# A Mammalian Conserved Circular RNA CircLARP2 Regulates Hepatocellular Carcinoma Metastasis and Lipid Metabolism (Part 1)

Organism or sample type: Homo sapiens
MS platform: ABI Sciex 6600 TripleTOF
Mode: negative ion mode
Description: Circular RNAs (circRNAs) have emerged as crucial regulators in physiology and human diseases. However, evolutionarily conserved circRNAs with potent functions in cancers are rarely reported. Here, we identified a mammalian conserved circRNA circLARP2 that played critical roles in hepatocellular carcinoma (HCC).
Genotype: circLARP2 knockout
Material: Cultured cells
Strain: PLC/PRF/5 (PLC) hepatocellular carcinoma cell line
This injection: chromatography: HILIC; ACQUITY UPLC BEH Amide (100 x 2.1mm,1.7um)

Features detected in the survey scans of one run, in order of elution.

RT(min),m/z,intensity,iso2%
0.54,305.083,1.7e5,-
0.77,221.843,9.6e5,-
0.77,401.079,5.8e5,-
0.77,215.869,5.7e5,-
0.77,231.932,3.9e5,-
0.77,265.852,3.7e5,-
0.77,217.866,3.4e5,-
0.77,267.849,2.1e5,-
0.77,256.995,1.8e5,-
0.77,311.021,1.4e5,-
0.77,357.089,1.4e5,-
0.78,371.061,6.6e5,-
0.78,211.001,6.5e5,-
0.78,329.031,5.2e5,-
0.78,203.844,3.0e5,-
0.80,353.050,6.5e5,-
0.80,304.064,5.4e5,-
0.82,210.842,1.2e6,-
0.82,208.845,8.2e5,-
0.82,212.839,5.4e5,-
0.82,284.776,3.9e5,-
0.82,252.074,1.6e5,-
0.83,286.862,1.1e6,-
0.83,228.903,9.6e5,-
0.83,240.929,8.5e5,-
0.83,261.042,6.3e5,-
0.83,230.900,6.1e5,-
0.83,240.023,5.8e5,-
0.83,293.050,4.6e5,-
0.83,306.014,3.9e5,-
0.83,242.080,2.6e5,-
0.83,225.062,2.3e5,-
0.83,274.972,1.1e5,-
0.85,510.883,1.2e6,-
0.85,308.917,1.1e6,-
0.85,578.871,1.0e6,-
0.85,316.042,9.3e5,-
0.85,594.845,9.1e5,-
0.85,202.049,9.0e5,-
0.85,322.894,8.4e5,-
